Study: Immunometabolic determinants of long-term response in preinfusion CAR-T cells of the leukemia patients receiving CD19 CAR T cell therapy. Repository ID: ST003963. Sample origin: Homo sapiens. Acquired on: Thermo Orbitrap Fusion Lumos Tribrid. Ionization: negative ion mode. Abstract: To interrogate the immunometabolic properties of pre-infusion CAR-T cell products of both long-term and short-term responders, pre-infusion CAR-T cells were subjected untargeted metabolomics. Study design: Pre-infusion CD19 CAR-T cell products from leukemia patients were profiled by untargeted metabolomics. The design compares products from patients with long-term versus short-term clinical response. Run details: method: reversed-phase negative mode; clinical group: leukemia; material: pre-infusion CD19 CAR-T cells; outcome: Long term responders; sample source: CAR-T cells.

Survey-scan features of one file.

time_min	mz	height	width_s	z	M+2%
1.01	407.9467	1.1e5	2	-	-
1.01	718.7483	9.3e4	2	-	-
1.01	254.9036	8.9e4	5	-	-
1.01	203.8435	8.0e4	2	-	-
1.01	816.7259	7.6e4	3	-	-
1.01	288.7797	6.7e4	6	-	-
1.01	438.8370	6.0e4	4	-	-
1.01	300.8669	5.8e4	6	-	-
1.02	576.8069	3.7e5	3	-	-
1.02	266.0056	3.5e5	3	-	-
1.02	211.8059	3.1e5	7	-	-
1.02	554.8244	2.8e5	3	-	-
1.02	204.0040	2.5e5	3	-	-
1.02	696.7664	1.7e5	2	-	-
1.02	530.9817	1.6e5	7	-	-
1.02	221.0532	1.6e5	3	-	-
1.02	532.9789	1.5e5	7	-	-
1.02	532.8429	1.4e5	5	-	-
1.02	378.9829	1.4e5	6	-	-
1.02	287.9874	9.8e4	2	-	-
1.02	472.8215	8.7e4	4	-	-
1.02	218.9330	8.4e4	6	-	-
1.02	385.9647	8.2e4	2	-	-
1.02	196.9519	7.2e4	5	-	-
1.02	772.7617	6.8e4	3	-	-
1.02	650.9410	6.5e4	7	-	-
1.02	796.9241	6.4e4	5	-	-
1.02	338.8929	5.9e4	4	-	-
1.03	412.8837	3.4e5	5	-	-
1.03	654.9830	2.9e5	5	-	-
1.03	836.9422	2.5e5	4	1	-
1.03	592.9822	2.5e5	6	-	-
1.03	292.0733	2.2e5	4	-	-
1.03	175.8405	2.1e5	8	-	-
1.03	594.9794	1.9e5	5	-	-
1.03	167.8374	1.8e5	5	-	-
1.03	619.0056	1.6e5	5	-	-
1.03	117.9290	1.4e5	3	-	-
1.03	674.7845	1.3e5	3	-	-
1.03	738.9651	1.1e5	5	-	-
1.03	296.8959	1.1e5	4	-	-
1.03	170.8486	1.0e5	9	-	-
1.03	142.9756	1.0e5	6	-	-
1.03	656.9810	1.0e5	5	-	-
1.03	210.8088	9.5e4	6	-	-
1.03	652.8024	9.2e4	4	-	-
1.03	676.9640	9.0e4	5	-	-
1.03	102.0563	8.2e4	3	-	-
1.03	956.9024	7.3e4	5	-	-
1.03	712.9406	7.1e4	6	-	-
1.03	794.7419	6.3e4	5	-	-
1.04	379.0870	3.9e5	5	1	-
1.04	261.8059	3.7e5	5	-	-
1.04	695.0008	3.4e5	3	1	-
1.04	354.0739	3.3e5	4	-	-
1.04	425.0929	2.7e5	5	-	-
1.04	158.9260	2.6e5	5	-	-
1.04	292.9243	2.4e5	5	-	-
1.04	814.9599	2.4e5	4	-	-
1.04	169.8347	2.4e5	5	-	-
1.04	385.1173	2.2e5	2	-	-
1.04	381.8129	1.8e5	6	-	-
1.04	431.0381	1.5e5	6	-	-
1.04	723.2040	1.5e5	2	-	-
1.04	934.9193	1.3e5	4	-	-
1.04	507.9938	1.3e5	3	-	-
1.04	138.8906	1.3e5	7	-	-
1.04	792.9778	1.3e5	4	-	-
1.04	912.9375	1.2e5	3	-	-
1.04	171.8322	1.2e5	5	-	-
1.04	977.1184	1.2e5	3	-	-
1.04	168.9914	1.0e5	7	-	-
1.04	617.1863	1.0e5	3	-	-
1.04	399.0088	9.7e4	2	-	-
1.04	191.0201	9.5e4	3	-	-
1.04	219.8397	9.3e4	5	-	-
1.04	129.0197	9.1e4	39	-	-
1.04	617.1355	9.0e4	3	-	-
1.04	550.9974	8.7e4	5	-	-
1.04	338.9896	7.8e4	5	-	-
1.04	294.0697	7.8e4	3	-	-
1.04	595.2046	7.5e4	3	-	-
1.04	273.0388	7.4e4	6	-	-
1.04	433.0349	7.3e4	4	-	-
1.04	858.9250	7.1e4	6	-	-
1.04	770.9952	7.1e4	2	-	-
1.04	488.9969	6.5e4	5	-	-
1.04	333.0611	6.4e4	7	-	-
1.04	999.0983	5.2e4	2	-	-
1.04	499.0457	5.0e4	3	-	-
1.04	673.0189	3.7e5	3	1	-
1.04	857.1584	3.2e5	3	1	-
1.04	493.0382	2.8e5	3	-	-
1.04	561.1493	1.9e5	2	-	-
1.04	321.8098	1.9e5	7	-	-
1.04	112.9996	1.7e5	6	-	-
1.04	808.3124	1.7e5	3	-	-
1.04	355.0899	1.7e5	5	-	-
1.04	181.0391	1.6e5	3	-	-
1.04	612.9974	1.5e5	4	-	-
